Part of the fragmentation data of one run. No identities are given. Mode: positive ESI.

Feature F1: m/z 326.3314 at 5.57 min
over 70%: 326.3315 | 30 to 70%: 256.2489 | up to 10%: 88.0447, 102.0612, 158.1316, 257.2520

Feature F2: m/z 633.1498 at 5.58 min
over 70%: 633.1497 | 10 to 30%: 357.0586 | up to 10%: 223.0466, 225.0415, 284.9946, 286.9930, 355.0594, 356.0585, 358.0570, 361.0190

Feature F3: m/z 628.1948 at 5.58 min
over 70%: 355.0604 | 30 to 70%: 223.0468, 225.0269, 284.9963, 299.0502, 356.0610 | 10 to 30%: 281.0385, 357.0616, 359.0192, 371.0937

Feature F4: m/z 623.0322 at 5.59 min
over 70%: 540.0040, 623.0311 | 30 to 70%: 477.9849 | 10 to 30%: 331.9431, 393.9634, 413.9704, 415.9660, 455.9826, 475.9893, 558.0146

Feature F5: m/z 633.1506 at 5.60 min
over 70%: 633.1496 | 10 to 30%: 357.0606 | up to 10%: 223.0473, 286.9957, 299.0517, 301.0474, 355.0619, 356.0598, 358.0593, 373.0906

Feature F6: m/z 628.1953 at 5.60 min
over 70%: 355.0605 | 30 to 70%: 223.0466, 284.9973, 299.0503, 356.0608 | 10 to 30%: 225.0273, 281.0376, 357.0580, 359.0201, 371.0917

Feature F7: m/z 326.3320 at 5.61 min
over 70%: 326.3307 | 30 to 70%: 256.2490 | up to 10%: 88.0445, 102.0612, 158.1317, 257.2511, 324.3145

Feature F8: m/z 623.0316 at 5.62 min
over 70%: 540.0040, 623.0311 | 30 to 70%: 477.9848, 558.0146 | 10 to 30%: 331.9447, 393.9627, 413.9701, 415.9667, 455.9823, 475.9888

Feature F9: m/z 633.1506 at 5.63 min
over 70%: 633.1506 | 10 to 30%: 357.0588 | up to 10%: 223.0463, 284.9970, 286.9953, 299.0505, 301.0488, 355.0603, 356.0621, 358.0607

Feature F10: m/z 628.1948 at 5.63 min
over 70%: 355.0602 | 30 to 70%: 223.0465, 284.9977, 299.0492, 356.0610 | 10 to 30%: 225.0265, 266.9854, 357.0596, 359.0206, 371.0936

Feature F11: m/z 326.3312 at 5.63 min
over 70%: 326.3313 | 30 to 70%: 256.2492 | up to 10%: 88.0441, 102.0628, 158.1297, 257.2525

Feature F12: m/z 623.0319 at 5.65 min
over 70%: 540.0038, 623.0317 | 30 to 70%: 477.9851, 558.0152 | 10 to 30%: 331.9429, 393.9635, 413.9710, 415.9661, 455.9824, 475.9893

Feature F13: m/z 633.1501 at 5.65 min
over 70%: 633.1508 | 10 to 30%: 357.0586 | up to 10%: 223.0471, 225.0285, 284.9966, 299.0501, 300.0531, 301.0465, 355.0616, 356.0614

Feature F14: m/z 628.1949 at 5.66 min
over 70%: 355.0606 | 30 to 70%: 223.0467, 284.9973, 299.0495, 356.0620 | 10 to 30%: 224.0482, 225.0273, 357.0583, 359.0188, 371.0930

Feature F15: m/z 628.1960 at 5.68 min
over 70%: 355.0607 | 30 to 70%: 223.0467, 284.9972, 299.0504, 356.0613 | 10 to 30%: 73.0137, 225.0265, 357.0579, 359.0197, 371.0927

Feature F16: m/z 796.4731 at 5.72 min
over 70%: 796.4760 | 30 to 70%: 156.0797 | 10 to 30%: 100.0822, 128.0809, 213.1409, 243.1541, 669.3706, 732.9211, 733.4206 | up to 10%: 711.4205

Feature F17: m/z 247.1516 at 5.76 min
over 70%: 124.0605 | 10 to 30%: 148.0635, 165.0911 | up to 10%: 107.0323, 125.0670, 189.0944

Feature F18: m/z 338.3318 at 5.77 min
over 70%: 134.0706, 256.2502 | 30 to 70%: 135.0924, 338.3320 | 10 to 30%: 81.0377, 95.0551, 97.0359, 109.0735, 111.0532, 321.3032

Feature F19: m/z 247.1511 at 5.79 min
over 70%: 124.0603 | 10 to 30%: 107.0318, 148.0632 | up to 10%: 125.0639, 149.0638, 165.0912

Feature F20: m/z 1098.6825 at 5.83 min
over 70%: 156.0794 | 30 to 70%: 213.1420, 1098.6836 | 10 to 30%: 128.0805, 243.1543, 397.3011, 702.3770, 812.4641, 1080.6825, 1081.6704

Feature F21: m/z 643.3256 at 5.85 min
over 70%: 471.2796, 507.2559 | 30 to 70%: 508.2588, 543.2325 | 10 to 30%: 203.0974, 363.1686, 374.1854, 472.2828, 509.2551, 545.2333

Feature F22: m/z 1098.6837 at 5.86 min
over 70%: 156.0788 | 30 to 70%: 128.0819, 213.1425, 1098.6875 | 10 to 30%: 157.0818, 290.1464, 397.3008, 702.3901, 794.4512, 812.4594

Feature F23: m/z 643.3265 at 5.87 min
over 70%: 471.2775, 507.2567 | 30 to 70%: 509.2548, 543.2354 | 10 to 30%: 203.0962, 363.1713, 374.1836, 472.2833, 508.2609, 545.2313

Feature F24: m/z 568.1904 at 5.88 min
over 70%: 237.0635, 299.0497 | 30 to 70%: 223.0466, 284.9983, 355.0601 | 10 to 30%: 225.0273, 238.0642, 281.0366, 300.0511, 356.0599

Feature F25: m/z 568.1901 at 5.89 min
over 70%: 237.0628, 299.0496 | 30 to 70%: 355.0599 | 10 to 30%: 223.0459, 225.0265, 238.0631, 281.0385, 284.9968, 300.0498, 356.0599

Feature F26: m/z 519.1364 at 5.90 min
over 70%: 299.0495 | 30 to 70%: 167.0329, 281.0384 | 10 to 30%: 149.0217, 239.0777, 283.0194, 300.0500, 301.0509, 344.9651, 415.0292

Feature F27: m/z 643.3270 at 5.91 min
over 70%: 471.2791, 507.2560 | 30 to 70%: 543.2355, 545.2278 | 10 to 30%: 203.0976, 363.1693, 472.2818, 508.2589, 509.2563, 544.2402

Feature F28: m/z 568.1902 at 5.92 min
over 70%: 237.0630, 299.0500 | 30 to 70%: 223.0469, 284.9965, 355.0607 | 10 to 30%: 225.0258, 238.0644, 281.0387, 300.0511, 356.0614

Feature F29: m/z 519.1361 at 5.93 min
over 70%: 299.0486 | 30 to 70%: 167.0336, 281.0369, 344.9677 | 10 to 30%: 147.0419, 149.0213, 300.0503, 301.0477, 359.0182, 415.0280

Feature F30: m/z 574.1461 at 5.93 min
over 70%: 574.1464 | 10 to 30%: 238.0649 | up to 10%: 237.0626, 239.0623, 240.0616, 301.0470, 302.0489, 357.0622, 358.0600, 571.4652

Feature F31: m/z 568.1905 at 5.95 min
over 70%: 237.0630, 299.0495 | 30 to 70%: 223.0468, 225.0262, 355.0599 | 10 to 30%: 238.0650, 281.0382, 284.9963, 300.0503, 356.0607

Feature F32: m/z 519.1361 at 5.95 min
over 70%: 299.0488 | 30 to 70%: 167.0326, 281.0392, 300.0509 | 10 to 30%: 149.0213, 225.0254, 239.0769, 301.0489, 344.9677, 482.3936

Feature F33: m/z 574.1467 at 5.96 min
over 70%: 574.1450 | 10 to 30%: 239.0624, 301.0469, 571.4636 | up to 10%: 225.0443, 237.0643, 302.0473, 357.0589, 358.0584, 572.0299

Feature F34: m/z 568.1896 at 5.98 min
over 70%: 237.0636, 299.0496 | 30 to 70%: 223.0463, 225.0276, 355.0607 | 10 to 30%: 238.0640, 281.0388, 284.9969, 300.0509, 356.0616

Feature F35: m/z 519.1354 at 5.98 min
over 70%: 299.0479 | 30 to 70%: 149.0212, 167.0345, 281.0380 | 10 to 30%: 147.0411, 283.0244, 300.0516, 326.9584, 344.9676, 482.3965

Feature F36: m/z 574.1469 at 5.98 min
over 70%: 574.1477 | 10 to 30%: 238.0621, 301.0472, 572.0291, 572.4608 | up to 10%: 137.0321, 223.0455, 224.0484, 300.0478, 571.4726

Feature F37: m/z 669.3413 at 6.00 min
over 70%: 533.2716 | 30 to 70%: 534.2755, 535.2682 | 10 to 30%: 203.0961, 311.2818, 425.1640 | up to 10%: 283.2510, 436.1801, 497.2958, 569.2491

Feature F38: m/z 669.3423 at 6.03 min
over 70%: 533.2736 | 30 to 70%: 534.2764 | 10 to 30%: 203.0965, 425.1629, 497.2949, 535.2707 | up to 10%: 436.1816, 536.2726, 569.2502, 571.2495

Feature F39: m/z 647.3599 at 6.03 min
over 70%: 241.1192 | 30 to 70%: 95.0561 | 10 to 30%: 109.0735, 157.0554, 213.1204, 223.1088, 242.1233, 243.1166, 277.0966, 645.5040

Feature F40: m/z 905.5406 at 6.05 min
over 70%: 627.2385, 905.5408 | 30 to 70%: 567.2114, 626.2241 | 10 to 30%: 568.2154, 569.2036, 628.2504, 629.2316, 630.2467 | up to 10%: 570.2091

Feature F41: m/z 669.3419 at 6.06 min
over 70%: 533.2725 | 30 to 70%: 534.2743, 535.2714 | 10 to 30%: 203.0973, 283.2502, 425.1645, 569.2493 | up to 10%: 311.2818, 436.1825, 497.2973

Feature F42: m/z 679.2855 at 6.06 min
over 70%: 505.2411, 541.2183 | 30 to 70%: 507.2397, 543.2168, 577.1961, 579.1954 | 10 to 30%: 203.0975, 506.2434, 542.2241, 581.1904

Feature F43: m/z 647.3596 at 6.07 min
over 70%: 241.1197 | 30 to 70%: 213.1232 | 10 to 30%: 95.0551, 109.0728, 123.0912, 157.0555, 223.1081, 243.1155, 277.0988, 645.5059

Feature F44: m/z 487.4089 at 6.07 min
over 70%: 487.4070 | 10 to 30%: 291.1806, 485.3568 | up to 10%: 377.1800, 431.3842, 484.4617

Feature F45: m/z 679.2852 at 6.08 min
over 70%: 505.2420, 541.2194, 577.1967, 579.1944 | 30 to 70%: 203.0974, 506.2455, 507.2405, 543.2178 | 10 to 30%: 397.1337, 469.2618

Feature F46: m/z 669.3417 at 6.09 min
over 70%: 533.2722 | 30 to 70%: 534.2766 | 10 to 30%: 203.0963, 283.2529, 311.2838, 425.1624, 436.1766, 535.2714, 574.2894, 634.3138

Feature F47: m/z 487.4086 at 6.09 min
over 70%: 487.4084 | 10 to 30%: 291.1789, 485.3557 | up to 10%: 184.8685, 277.2349, 484.4738

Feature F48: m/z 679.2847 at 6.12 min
over 70%: 505.2383, 541.2181 | 30 to 70%: 543.2164, 577.1962, 579.1899 | 10 to 30%: 203.0959, 397.1335, 469.2626, 507.2375, 542.2201

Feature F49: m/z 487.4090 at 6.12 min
over 70%: 487.4080 | 10 to 30%: 291.1795, 485.3509 | up to 10%: 277.2414, 431.3868

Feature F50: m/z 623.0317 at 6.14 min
over 70%: 540.0039, 623.0311 | 30 to 70%: 477.9854, 558.0155 | 10 to 30%: 393.9629, 413.9704, 415.9659, 455.9825, 475.9892 | up to 10%: 331.9436

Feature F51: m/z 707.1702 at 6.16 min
over 70%: 707.1691 | 10 to 30%: 355.0594, 357.0563 | up to 10%: 299.0520, 300.0504, 301.0485, 356.0626, 373.0891, 567.2327, 569.2286

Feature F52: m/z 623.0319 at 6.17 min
over 70%: 540.0043, 623.0322 | 30 to 70%: 477.9856, 558.0150 | 10 to 30%: 331.9436, 393.9631, 413.9709, 415.9659, 455.9824, 475.9900

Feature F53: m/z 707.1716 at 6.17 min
over 70%: 707.1696 | 10 to 30%: 355.0608, 356.0599, 357.0579 | up to 10%: 223.0461, 224.0475, 285.0000, 299.0535, 359.0190, 360.0229

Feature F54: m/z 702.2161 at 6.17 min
over 70%: 355.0610 | 30 to 70%: 223.0474, 299.0505, 356.0631, 359.0201 | 10 to 30%: 225.0263, 284.9964, 357.0588, 371.0910, 429.0841

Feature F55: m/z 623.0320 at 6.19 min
over 70%: 540.0038, 623.0319 | 30 to 70%: 477.9856 | 10 to 30%: 331.9442, 393.9631, 413.9708, 415.9660, 455.9827, 475.9893, 558.0150

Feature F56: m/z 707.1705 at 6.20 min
over 70%: 707.1702 | 10 to 30%: 299.0493, 355.0610, 356.0609, 357.0583 | up to 10%: 223.0471, 301.0478, 358.0585, 360.0190, 361.0164

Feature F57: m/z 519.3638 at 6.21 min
over 70%: 149.0340 | 10 to 30%: 167.0476, 192.0569, 299.0490, 517.4238 | up to 10%: 147.0926, 150.0344, 191.0415, 209.0597, 451.2895

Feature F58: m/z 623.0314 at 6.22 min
over 70%: 540.0034, 623.0320 | 30 to 70%: 477.9850, 558.0146 | 10 to 30%: 331.9441, 393.9627, 413.9706, 415.9660, 455.9829, 475.9888

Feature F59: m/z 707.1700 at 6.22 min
over 70%: 707.1703 | 10 to 30%: 357.0580 | up to 10%: 223.0459, 225.0420, 299.0515, 301.0472, 355.0583, 356.0635, 359.0153, 360.0207

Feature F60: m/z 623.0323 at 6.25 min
over 70%: 540.0042, 623.0322 | 30 to 70%: 477.9858 | 10 to 30%: 331.9446, 393.9640, 413.9704, 415.9674, 455.9828, 475.9894, 558.0151

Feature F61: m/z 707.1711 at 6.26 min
over 70%: 707.1703 | 10 to 30%: 357.0608 | up to 10%: 223.0457, 284.9942, 299.0470, 301.0469, 355.0601, 356.0623, 359.0182, 361.0154

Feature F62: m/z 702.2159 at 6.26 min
over 70%: 355.0616 | 30 to 70%: 223.0461, 299.0483, 356.0605, 359.0185 | 10 to 30%: 225.0259, 284.9969, 357.0601, 371.0937, 429.0828

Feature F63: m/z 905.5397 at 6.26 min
over 70%: 627.2370, 905.5399 | 30 to 70%: 567.2140, 626.2255, 628.2372, 629.2355 | 10 to 30%: 568.2195, 569.2194, 630.2391 | up to 10%: 903.6544

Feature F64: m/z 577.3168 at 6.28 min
over 70%: 577.3167 | 30 to 70%: 535.2674 | 10 to 30%: 536.2735 | up to 10%: 435.2496, 461.2273, 507.2699, 537.2780, 538.2770, 549.3245, 575.2999

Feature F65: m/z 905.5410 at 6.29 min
over 70%: 627.2369, 905.5403 | 30 to 70%: 567.2166, 568.2159, 626.2272, 628.2368, 629.2396 | 10 to 30%: 569.2170, 630.2355 | up to 10%: 570.2141

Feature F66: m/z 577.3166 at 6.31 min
over 70%: 577.3151 | 30 to 70%: 535.2690 | 10 to 30%: 536.2719 | up to 10%: 435.2525, 461.2303, 507.2753, 508.2775, 534.2570, 537.2736, 549.3262

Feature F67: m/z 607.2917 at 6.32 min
over 70%: 503.2430 | 30 to 70%: 504.2450, 565.2429, 607.2913 | 10 to 30%: 521.2581, 566.2477, 604.5771 | up to 10%: 355.0573, 522.2544, 605.5596

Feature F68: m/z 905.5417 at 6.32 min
over 70%: 627.2369, 905.5405 | 30 to 70%: 567.2153, 569.2144, 626.2291, 628.2417, 629.2366 | 10 to 30%: 568.2192, 630.2312 | up to 10%: 903.7089

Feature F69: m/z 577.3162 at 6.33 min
over 70%: 577.3157 | 30 to 70%: 535.2679 | 10 to 30%: 536.2714 | up to 10%: 435.2471, 447.2107, 461.2297, 507.2722, 534.2601, 537.2725, 549.3229

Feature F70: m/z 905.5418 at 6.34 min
over 70%: 627.2371, 905.5365 | 30 to 70%: 567.2151, 628.2396, 629.2355 | 10 to 30%: 568.2147, 569.2126, 626.2296 | up to 10%: 630.2302

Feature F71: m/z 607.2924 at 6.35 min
over 70%: 503.2409 | 30 to 70%: 504.2452, 565.2394, 607.2943 | 10 to 30%: 521.2525, 563.3024, 566.2450 | up to 10%: 522.2539, 604.5835, 605.5895

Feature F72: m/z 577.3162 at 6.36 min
over 70%: 577.3157 | 30 to 70%: 535.2664 | 10 to 30%: 536.2714 | up to 10%: 435.2459, 461.2383, 462.2396, 507.2756, 534.2610, 537.2726, 575.4969

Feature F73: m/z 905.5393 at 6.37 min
over 70%: 627.2372, 905.5389 | 30 to 70%: 567.2155, 628.2371, 629.2343 | 10 to 30%: 568.2153, 569.2120, 626.2302 | up to 10%: 570.2155, 630.2379

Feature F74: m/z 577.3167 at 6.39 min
over 70%: 577.3156 | 30 to 70%: 535.2687 | 10 to 30%: 536.2716 | up to 10%: 461.2267, 507.2743, 508.2797, 534.2606, 537.2708

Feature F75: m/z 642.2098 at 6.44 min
over 70%: 237.0629, 355.0611 | 30 to 70%: 299.0514, 356.0609 | 10 to 30%: 223.0457, 225.0246, 238.0652, 284.9965, 300.0508, 359.0191

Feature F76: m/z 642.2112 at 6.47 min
over 70%: 237.0629, 355.0612 | 30 to 70%: 284.9971, 299.0494, 356.0623 | 10 to 30%: 223.0470, 238.0653, 357.0620, 359.0185, 371.0955

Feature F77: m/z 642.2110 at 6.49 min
over 70%: 237.0630, 355.0613 | 30 to 70%: 284.9973, 299.0507, 356.0607 | 10 to 30%: 223.0467, 225.0264, 238.0644, 357.0594, 359.0189

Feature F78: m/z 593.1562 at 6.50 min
over 70%: 284.9969, 355.0590 | 30 to 70%: 239.0789, 299.0486 | 10 to 30%: 221.0674, 266.9841, 285.9996, 356.0591, 357.0580, 590.5649

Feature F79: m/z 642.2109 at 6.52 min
over 70%: 237.0634, 355.0607 | 30 to 70%: 284.9975, 299.0503, 356.0608 | 10 to 30%: 223.0458, 225.0259, 238.0647, 357.0575, 359.0195

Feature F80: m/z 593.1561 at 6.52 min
over 70%: 284.9973, 299.0487, 355.0597 | 30 to 70%: 167.0348, 239.0785, 266.9844, 285.9987, 356.0609 | 10 to 30%: 210.1303, 221.0678

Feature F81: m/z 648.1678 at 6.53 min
over 70%: 648.1675 | 30 to 70%: 357.0578 | 10 to 30%: 225.0457, 237.0657, 239.0627, 286.9947, 301.0475, 355.0600, 356.0580, 358.0597

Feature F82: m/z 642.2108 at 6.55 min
over 70%: 237.0631, 355.0611 | 30 to 70%: 284.9977, 299.0504, 356.0614 | 10 to 30%: 223.0463, 238.0641, 357.0595, 359.0201, 371.0919

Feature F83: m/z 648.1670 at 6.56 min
over 70%: 648.1664 | 10 to 30%: 239.0601, 286.9949, 356.0597, 357.0584, 358.0586 | up to 10%: 237.0670, 238.0631, 301.0463, 355.0611

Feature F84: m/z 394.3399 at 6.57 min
over 70%: 394.3396 | 10 to 30%: 134.0716 | up to 10%: 135.0736, 251.1526, 322.2415, 323.2472

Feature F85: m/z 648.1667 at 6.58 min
over 70%: 648.1652 | 10 to 30%: 184.8671, 237.0627, 238.0659, 239.0616, 302.0453, 356.0612, 357.0600, 381.3464, 645.4972

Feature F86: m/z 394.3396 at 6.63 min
over 70%: 394.3397 | 10 to 30%: 134.0711 | up to 10%: 135.0743, 322.2422, 323.2491, 324.2516

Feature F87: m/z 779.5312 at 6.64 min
over 70%: 779.5292 | 30 to 70%: 495.2907 | 10 to 30%: 355.0608, 356.0613, 359.0199, 496.2932 | up to 10%: 223.0468, 299.0476, 311.2466, 429.0796

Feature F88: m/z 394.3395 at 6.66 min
over 70%: 394.3398 | 10 to 30%: 134.0713 | up to 10%: 135.0747, 322.2418, 323.2487, 324.2534

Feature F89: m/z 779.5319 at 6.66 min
over 70%: 779.5297 | 30 to 70%: 495.2882 | 10 to 30%: 355.0616, 496.2923 | up to 10%: 223.0461, 284.9960, 299.0480, 356.0613, 357.0606, 359.0194

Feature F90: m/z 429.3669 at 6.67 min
over 70%: 165.0692 | 10 to 30%: 163.0889, 166.0735, 177.0709, 205.1030, 219.1229, 429.3650 | up to 10%: 135.0555, 149.0747, 175.0904

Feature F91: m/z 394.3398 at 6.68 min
over 70%: 394.3400 | 10 to 30%: 134.0710 | up to 10%: 135.0751, 251.1517, 322.2425, 323.2495, 324.2538

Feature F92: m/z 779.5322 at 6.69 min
over 70%: 495.2892, 779.5310 | 10 to 30%: 299.0498, 355.0616, 496.2941 | up to 10%: 223.0459, 356.0612, 357.0567, 359.0207, 371.0907

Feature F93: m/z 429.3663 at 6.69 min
over 70%: 165.0688 | 10 to 30%: 163.0901, 177.0688, 187.0915, 191.0863, 205.1030, 219.1201, 429.3635 | up to 10%: 149.0729, 427.2958

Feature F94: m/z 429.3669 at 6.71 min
over 70%: 165.0689 | 10 to 30%: 149.0725, 163.0894, 166.0737, 177.0701, 191.0865, 205.1050, 429.3655 | up to 10%: 137.0705, 175.0901

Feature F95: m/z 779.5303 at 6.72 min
over 70%: 355.0613, 779.5323 | 30 to 70%: 223.0470, 299.0509, 356.0615, 495.2903 | 10 to 30%: 284.9977, 359.0198, 371.0924, 496.2917

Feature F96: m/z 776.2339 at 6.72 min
over 70%: 355.0607 | 30 to 70%: 223.0471, 299.0496, 359.0209, 371.0923, 495.2893 | 10 to 30%: 284.9966, 356.0614, 357.0592, 429.0825

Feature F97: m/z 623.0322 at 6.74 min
over 70%: 540.0043, 623.0318 | 30 to 70%: 477.9855 | 10 to 30%: 331.9439, 393.9625, 413.9706, 415.9661, 455.9823, 475.9895, 558.0150

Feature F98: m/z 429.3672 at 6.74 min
over 70%: 165.0690 | 10 to 30%: 149.0704, 163.0889, 166.0731, 177.0696, 191.0876, 205.1056, 219.1225, 429.3670 | up to 10%: 137.0722

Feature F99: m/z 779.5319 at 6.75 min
over 70%: 779.5300 | 30 to 70%: 355.0601, 495.2881 | 10 to 30%: 223.0476, 299.0492, 356.0598, 357.0604, 359.0205, 371.0919, 496.2933

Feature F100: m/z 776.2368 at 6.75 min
over 70%: 355.0605, 495.2886 | 30 to 70%: 223.0470, 299.0502, 311.2463, 356.0615, 359.0185, 371.0926 | 10 to 30%: 357.0571, 429.0834

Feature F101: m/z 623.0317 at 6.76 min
over 70%: 540.0035, 623.0320 | 30 to 70%: 477.9853 | 10 to 30%: 331.9436, 393.9632, 413.9707, 415.9656, 455.9828, 475.9897, 558.0148

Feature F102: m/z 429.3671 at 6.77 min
over 70%: 165.0690 | 10 to 30%: 149.0716, 163.0889, 177.0702, 191.0876, 205.1033, 429.3667 | up to 10%: 166.0717, 219.1175, 289.2030

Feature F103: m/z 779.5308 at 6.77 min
over 70%: 355.0608, 495.2904, 779.5322 | 30 to 70%: 223.0464, 299.0509, 356.0607, 359.0207, 371.0926 | 10 to 30%: 357.0579, 429.0830

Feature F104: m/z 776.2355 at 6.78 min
over 70%: 355.0594 | 30 to 70%: 299.0492, 356.0620, 359.0221, 495.2892 | 10 to 30%: 223.0474, 284.9985, 357.0581, 371.0944, 429.0800

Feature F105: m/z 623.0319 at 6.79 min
over 70%: 540.0038, 623.0319 | 30 to 70%: 477.9856 | 10 to 30%: 393.9637, 413.9705, 415.9665, 455.9829, 475.9899, 541.0056, 558.0152

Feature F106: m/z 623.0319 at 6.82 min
over 70%: 540.0037, 623.0320 | 30 to 70%: 477.9853 | 10 to 30%: 331.9435, 393.9630, 413.9702, 415.9662, 455.9836, 475.9888, 558.0154

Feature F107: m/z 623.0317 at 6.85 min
over 70%: 540.0039, 623.0318 | 30 to 70%: 477.9849 | 10 to 30%: 393.9631, 413.9711, 415.9659, 455.9827, 475.9904, 558.0146 | up to 10%: 331.9434

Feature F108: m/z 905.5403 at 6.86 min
over 70%: 627.2375, 905.5387 | 30 to 70%: 567.2145, 626.2325, 628.2382, 629.2343 | 10 to 30%: 568.2192, 569.2151, 630.2354 | up to 10%: 570.2150

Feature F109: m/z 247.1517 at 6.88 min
over 70%: 124.0604 | 10 to 30%: 125.0631, 148.0617 | up to 10%: 107.0318, 165.0906

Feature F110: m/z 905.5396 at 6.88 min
over 70%: 627.2366, 905.5396 | 30 to 70%: 567.2141, 626.2297, 628.2401, 629.2354 | 10 to 30%: 568.2188, 569.2108 | up to 10%: 630.2354

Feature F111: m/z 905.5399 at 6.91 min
over 70%: 627.2372, 905.5405 | 30 to 70%: 567.2145, 626.2288, 628.2358, 629.2377 | 10 to 30%: 568.2186, 569.2154, 630.2393 | up to 10%: 570.2251

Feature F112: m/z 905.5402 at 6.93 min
over 70%: 627.2352 | 30 to 70%: 567.2151, 626.2320, 628.2386, 629.2369, 905.5390 | 10 to 30%: 568.2189, 569.2144 | up to 10%: 570.2120, 630.2330

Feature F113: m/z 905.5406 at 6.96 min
over 70%: 627.2366, 905.5404 | 30 to 70%: 567.2149, 626.2305, 628.2365, 629.2369 | 10 to 30%: 568.2197, 569.2114, 630.2377 | up to 10%: 570.2193

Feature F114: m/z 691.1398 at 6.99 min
over 70%: 691.1403 | 10 to 30%: 190.8815, 300.0516, 357.0579, 688.6152, 689.6213 | up to 10%: 223.0460, 225.0393, 301.0464, 356.0644

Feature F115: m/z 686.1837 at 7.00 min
over 70%: 299.0493, 355.0604 | 30 to 70%: 223.0456, 225.0262, 356.0604, 357.0601 | 10 to 30%: 284.9987, 359.0177, 371.0919, 429.0803

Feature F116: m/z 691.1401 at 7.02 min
over 70%: 691.1406 | 10 to 30%: 190.8825, 223.0457, 225.0277, 356.0635, 357.0613, 688.6195, 689.6182 | up to 10%: 299.0510, 301.0510

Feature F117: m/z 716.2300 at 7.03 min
over 70%: 237.0627, 355.0611 | 30 to 70%: 284.9977, 299.0471, 356.0614, 359.0194 | 10 to 30%: 223.0465, 238.0650, 371.0916, 429.0812

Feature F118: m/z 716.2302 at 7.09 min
over 70%: 237.0632, 355.0602 | 30 to 70%: 260.1485, 284.9975, 299.0490, 359.0201, 429.0821 | 10 to 30%: 223.0465, 238.0655, 356.0618

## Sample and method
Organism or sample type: Moorena bouillonii
MS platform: impact HD
Study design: Crude extracts of field-collected -cultured Moorena bouillonii and related Lyngbya cyanobacteria from many tropical sites were profiled by LC-MS/MS for molecular networking. Samples include QC and analysis blanks; sites include shrimp-associated and non-associated collections.
Sample: setting: Guam; material: cyanobacterial biomass; latitude and longitude as deposited: 13.44 N, 144.64 E; shrimp association: nonshrimp; extract: dichloromethane-methanol (2:1)
Data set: Moorena bouillonii extracts
Repository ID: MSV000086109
